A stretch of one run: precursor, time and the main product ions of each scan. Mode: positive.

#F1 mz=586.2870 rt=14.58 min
++++, 60-100%: 217.133 245.127 378.205 | +++, 25-60%: 181.095 209.092 360.177 453.219 586.295 | ++, 5-25%: 70.066 281.147

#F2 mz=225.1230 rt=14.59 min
++++, 60-100%: 193.000 209.023 209.037 | +++, 25-60%: 182.086 | ++, 5-25%: 91.056 98.967 152.054 164.971 182.081 192.977

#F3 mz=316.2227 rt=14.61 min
++++, 60-100%: 191.127 197.125 | +++, 25-60%: 154.104 168.068 | ++, 5-25%: 119.078 120.076 160.131 182.109 190.115 216.127

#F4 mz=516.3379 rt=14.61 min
++++, 60-100%: 302.205 | +++, 25-60%: 86.100 142.126 171.109 215.137 272.170 310.206 516.331 | ++, 5-25%: 143.120 187.147

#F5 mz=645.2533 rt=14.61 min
++++, 60-100%: 473.176 | ++, 5-25%: 189.089 205.091 217.083 247.095 368.121 375.098 383.138 387.147 441.145

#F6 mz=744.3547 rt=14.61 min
++++, 60-100%: 263.138 482.226 744.359 | +++, 25-60%: 369.145 454.218 | ++, 5-25%: 240.103 482.205 646.206 726.259 727.256

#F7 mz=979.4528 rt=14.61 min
++++, 60-100%: 979.449 | +++, 25-60%: 705.346 | ++, 5-25%: 396.228 477.217 495.205 670.286 670.322 687.339 814.364 961.434

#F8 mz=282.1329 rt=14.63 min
++++, 60-100%: 156.136 157.139 | +++, 25-60%: 70.068 151.038 | ++, 5-25%: 67.053 71.067 81.067 98.068 152.071 266.019

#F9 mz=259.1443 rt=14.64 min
++++, 60-100%: 244.130 | +++, 25-60%: 200.067 211.148 227.105 243.105 | ++, 5-25%: 91.057 118.063 128.060 140.915 243.114

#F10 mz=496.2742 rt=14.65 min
++++, 60-100%: 144.100 496.270 | +++, 25-60%: 308.159 365.181 | ++, 5-25%: 86.098 138.054 212.103 240.100 319.082 325.189

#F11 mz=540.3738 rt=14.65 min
++++, 60-100%: 540.377 | +++, 25-60%: 183.149 211.143 423.304 427.299 | ++, 5-25%: 70.067 154.083 324.230 329.119 456.301

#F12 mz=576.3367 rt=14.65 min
++++, 60-100%: 263.141 | +++, 25-60%: 350.167 576.331 | ++, 5-25%: 70.068 137.059 185.094 199.187 227.174 332.152 558.328

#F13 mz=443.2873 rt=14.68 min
++++, 60-100%: 144.102 | +++, 25-60%: 72.083 | ++, 5-25%: 70.065 86.098 159.113 183.105 183.118 201.122 243.171 307.097

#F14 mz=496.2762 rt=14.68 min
++++, 60-100%: 144.101 | +++, 25-60%: 86.098 240.099 | ++, 5-25%: 70.067 225.070 251.130 308.155 325.182 353.181 478.257

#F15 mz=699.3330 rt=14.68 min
++++, 60-100%: 699.338 | +++, 25-60%: 245.112 455.228 | ++, 5-25%: 158.096 185.107 314.157 342.142 358.199 | +, 0-5%: 156.076 168.081

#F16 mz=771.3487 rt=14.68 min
++++, 60-100%: 360.193 | ++, 5-25%: 212.101 263.130 263.141 368.144 369.127 383.135 429.222 703.310 753.362

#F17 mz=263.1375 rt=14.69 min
++++, 60-100%: 263.134 | +++, 25-60%: 155.070 180.066 208.091 246.119 | ++, 5-25%: 77.043 147.100 148.094 194.089 247.109

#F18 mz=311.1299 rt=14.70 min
++++, 60-100%: 69.072 191.007 207.034 223.071 | +++, 25-60%: 79.059 84.962 133.103 153.098 171.101 293.213

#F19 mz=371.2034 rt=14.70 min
++++, 60-100%: 266.998 | +++, 25-60%: 250.966 355.073 | ++, 5-25%: 73.049 178.963 207.030 222.934 248.988 265.023 281.052

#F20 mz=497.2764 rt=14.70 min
++++, 60-100%: 144.101 497.279 | +++, 25-60%: 226.082 | ++, 5-25%: 86.099 129.065 145.111 195.079 240.107 326.193 353.184

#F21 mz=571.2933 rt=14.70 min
++++, 60-100%: 361.195 | +++, 25-60%: 360.189 | ++, 5-25%: 70.069 183.148 215.137 216.138 263.132 264.157 360.167 361.173

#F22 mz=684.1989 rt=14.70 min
++++, 60-100%: 341.013 684.192 | +++, 25-60%: 221.085 266.997 281.051 354.125 429.058 429.078 429.099 666.316

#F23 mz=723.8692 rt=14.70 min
++++, 60-100%: 244.124 245.115 280.163 | +++, 25-60%: 70.065 278.120 341.194 538.260 715.252 | ++, 5-25%: 130.046 539.259

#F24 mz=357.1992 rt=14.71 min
++++, 60-100%: 70.068 115.041 144.102 293.158 | +++, 25-60%: 146.058 163.079 186.115 311.137 311.178 314.209

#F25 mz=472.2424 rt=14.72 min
++++, 60-100%: 472.246 | +++, 25-60%: 309.173 | ++, 5-25%: 196.088 454.186 | +, 0-5%: 154.092 184.136 196.102 204.056 263.165

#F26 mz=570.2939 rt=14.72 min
++++, 60-100%: 360.193 | +++, 25-60%: 215.141 263.139 | ++, 5-25%: 70.067 120.082 183.149 187.110 211.148 362.214 552.260

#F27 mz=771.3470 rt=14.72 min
++++, 60-100%: 263.139 360.193 | +++, 25-60%: 557.269 | ++, 5-25%: 217.137 240.100 429.220 527.281 557.308 709.362 762.302

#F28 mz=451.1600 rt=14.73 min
++++, 60-100%: 179.070 225.076 | ++, 5-25%: 137.060 151.073 165.053 167.070 181.044 208.068 293.093 405.179

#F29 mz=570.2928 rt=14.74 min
++++, 60-100%: 360.190 | +++, 25-60%: 215.137 263.136 | ++, 5-25%: 70.067 156.076 183.147 211.140 245.121 362.207 552.271

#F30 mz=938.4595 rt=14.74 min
++++, 60-100%: 694.367 938.465 | +++, 25-60%: 486.263 566.290 694.338 695.319 | ++, 5-25%: 339.190 340.185 453.210 538.306

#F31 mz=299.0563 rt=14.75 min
++++, 60-100%: 283.055 | +++, 25-60%: 250.993 267.012 281.052 | ++, 5-25%: 119.088 120.972 146.995 167.073 192.993 281.040

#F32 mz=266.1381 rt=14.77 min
++++, 60-100%: 72.083 220.138 | +++, 25-60%: 55.056 103.056 121.065 | ++, 5-25%: 77.038 91.052

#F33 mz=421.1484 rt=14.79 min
++++, 60-100%: 179.068 225.074 | ++, 5-25%: 136.048 137.057 151.037 151.069 151.081 165.052 167.065 207.104

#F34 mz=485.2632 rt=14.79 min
++++, 60-100%: 197.128 | +++, 25-60%: 229.153 243.134 309.160 327.179 485.266 | ++, 5-25%: 132.102 354.178 423.166 439.170

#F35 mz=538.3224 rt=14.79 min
++++, 60-100%: 169.132 283.057 314.207 322.175 | +++, 25-60%: 147.065 197.127 393.242 520.267 | ++, 5-25%: 70.068 281.052

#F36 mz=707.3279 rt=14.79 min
++++, 60-100%: 360.194 | +++, 25-60%: 263.141 361.184 361.202 703.334 | ++, 5-25%: 70.067 264.139 558.288 686.293 702.374

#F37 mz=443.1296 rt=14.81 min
++++, 60-100%: 248.063 443.131 | ++, 5-25%: 70.065 173.058 249.074 383.175 | +, 0-5%: 86.092

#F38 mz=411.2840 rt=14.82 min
++++, 60-100%: 375.269 393.267 | +++, 25-60%: 340.210 340.237 365.176 393.218 411.290 | ++, 5-25%: 189.096 253.132 287.151

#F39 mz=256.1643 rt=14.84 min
++++, 60-100%: 211.148 | +++, 25-60%: 103.058 165.066 | ++, 5-25%: 55.057 70.061 86.089 98.059 130.068 180.074 211.139

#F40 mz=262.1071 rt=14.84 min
++++, 60-100%: 182.078 216.099 245.109 | +++, 25-60%: 91.053 125.060 179.058 181.124 205.069 207.098 243.089

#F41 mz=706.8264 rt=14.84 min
++++, 60-100%: 360.188 | +++, 25-60%: 263.138 | ++, 5-25%: 70.066 314.183 554.243 557.281 581.266 685.323 703.357 706.825

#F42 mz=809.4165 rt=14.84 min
++++, 60-100%: 566.295 694.352 | +++, 25-60%: 209.089 217.134 306.145 453.211 694.325 809.421 | ++, 5-25%: 181.095 538.298

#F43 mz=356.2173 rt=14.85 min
++++, 60-100%: 72.082 146.118 183.110 | +++, 25-60%: 84.047 | ++, 5-25%: 55.056 138.095 155.115 157.109 183.078 310.106

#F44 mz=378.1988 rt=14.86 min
++++, 60-100%: 378.197 | ++, 5-25%: 137.057 189.089 227.111 287.122 289.187 331.143 360.267 | +, 0-5%: 255.079 313.158

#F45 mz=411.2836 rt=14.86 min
++++, 60-100%: 375.260 393.289 | +++, 25-60%: 351.210 357.243 358.236 411.288 | ++, 5-25%: 175.074 189.086 203.094 393.267

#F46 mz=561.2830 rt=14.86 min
++++, 60-100%: 263.134 360.192 561.279 | +++, 25-60%: 70.066 381.214 | ++, 5-25%: 156.082 173.125 354.178 381.196 543.270

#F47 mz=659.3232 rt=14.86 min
++++, 60-100%: 433.153 | +, 0-5%: 70.065 217.075 269.121 336.108

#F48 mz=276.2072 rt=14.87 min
++++, 60-100%: 231.185 259.176 | +++, 25-60%: 173.103 175.114 178.137 230.122 | ++, 5-25%: 146.082 189.151 193.171 193.905

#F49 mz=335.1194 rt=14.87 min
++++, 60-100%: 143.069 271.097 289.104 317.179 | +++, 25-60%: 70.065 91.058 175.108 182.992 206.992 266.031

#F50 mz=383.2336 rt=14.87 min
++++, 60-100%: 277.101 277.122 | +++, 25-60%: 70.065 82.067 110.062 111.064 251.096 291.129 303.123 | ++, 5-25%: 224.145

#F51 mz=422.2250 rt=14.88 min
++++, 60-100%: 291.131 404.213 422.220 | +++, 25-60%: 178.051 | ++, 5-25%: 136.047 309.129 309.149 358.155 376.133 404.132

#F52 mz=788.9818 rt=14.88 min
++++, 60-100%: 780.477 | ++, 5-25%: 101.063 131.070 147.098 149.085 187.095 674.267 | +, 0-5%: 221.135 360.189

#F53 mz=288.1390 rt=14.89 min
++++, 60-100%: 288.137 | +++, 25-60%: 259.103 | ++, 5-25%: 86.102 91.053 230.096 258.084 260.108 272.104 | +, 0-5%: 260.125 260.141

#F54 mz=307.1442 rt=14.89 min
++++, 60-100%: 244.111 | +++, 25-60%: 218.099 230.097 234.129 243.102 290.117 | ++, 5-25%: 128.053 166.062 229.093 242.101

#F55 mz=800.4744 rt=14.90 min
++++, 60-100%: 791.968 | +++, 25-60%: 147.101 479.201 576.279 791.942 | ++, 5-25%: 335.164 555.299 576.249 782.412 792.467

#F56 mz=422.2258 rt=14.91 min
++++, 60-100%: 291.130 404.212 | +++, 25-60%: 404.237 | ++, 5-25%: 137.062 191.071 347.197 376.149 | +, 0-5%: 178.044 178.056 248.103

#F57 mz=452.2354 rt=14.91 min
++++, 60-100%: 226.073 339.152 | ++, 5-25%: 181.069 226.059 254.077 293.142 309.145 321.148 406.177 434.230

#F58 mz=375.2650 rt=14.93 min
++++, 60-100%: 269.142 285.112 | +++, 25-60%: 191.086 201.095 209.076 215.133 223.156 241.119 270.137 358.230

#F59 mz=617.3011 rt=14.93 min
++++, 60-100%: 245.111 246.114 | ++, 5-25%: 70.068 120.077 339.150 339.171 376.181 392.203 393.190 452.236

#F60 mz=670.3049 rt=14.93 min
++++, 60-100%: 315.150 462.224 670.304 | +++, 25-60%: 652.206 | ++, 5-25%: 70.067 217.129 218.107 444.209 582.234 652.298

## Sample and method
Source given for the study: vinegar
Mass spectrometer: Agilent 5977B,  TripleTOF5600
Material: commercial vinegar
Title: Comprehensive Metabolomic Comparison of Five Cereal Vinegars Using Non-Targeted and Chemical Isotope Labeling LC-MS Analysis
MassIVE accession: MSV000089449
